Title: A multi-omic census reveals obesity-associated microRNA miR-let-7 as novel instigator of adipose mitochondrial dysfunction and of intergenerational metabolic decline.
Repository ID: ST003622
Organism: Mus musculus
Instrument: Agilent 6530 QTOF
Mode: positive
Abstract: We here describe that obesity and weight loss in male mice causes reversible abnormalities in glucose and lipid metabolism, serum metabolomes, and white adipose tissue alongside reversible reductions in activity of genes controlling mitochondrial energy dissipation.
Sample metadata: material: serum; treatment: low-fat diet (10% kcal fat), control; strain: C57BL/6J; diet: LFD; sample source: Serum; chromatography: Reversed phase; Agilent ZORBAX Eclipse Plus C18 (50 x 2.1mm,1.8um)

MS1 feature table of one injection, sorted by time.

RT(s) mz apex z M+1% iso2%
501 304.301 2.7e3 - - -
501 122.094 1.8e3 - - -
501 331.209 1.6e3 - - -
501 270.315 1.1e3 - - -
501 200.237 1.1e3 - - -
501 718.836 8.8e2 - - -
501 118.118 6.9e2 - - -
502 274.275 2.8e3 - - -
502 230.249 1.9e3 - - -
502 298.347 1.8e3 - - -
502 290.269 1.1e3 - - -
502 301.286 7.3e2 - - -
502 402.356 1.1e3 - - -
502 478.323 9.0e2 - - -
502 227.954 8.4e2 - - -
502 458.277 2.2e3 - - -
503 118.087 1.6e3 - - -
503 121.140 2.6e3 - - -
503 276.164 9.5e2 - - -
503 140.068 9.0e2 - - -
504 430.389 1.1e3 - - -
504 312.360 1.3e3 - - -
504 915.416 7.4e2 - - -
504 150.027 1.2e3 - - -
504 895.490 8.0e2 - - -
505 459.277 1.0e3 - - -
505 388.396 2.0e3 1 32 -
505 371.162 7.0e2 - - -
506 899.443 1.4e3 - - -
506 114.068 1.3e3 - - -
506 895.487 7.1e2 - - -
506 335.224 1.1e3 - - -
506 178.123 9.0e2 - - -
506 448.352 8.8e2 - - -
506 149.126 8.8e2 - - -
507 335.220 1.1e3 - - -
507 426.309 9.5e2 - - -
507 229.270 7.8e2 - - -
507 430.915 2.6e3 - - -
507 405.300 1.2e3 - - -
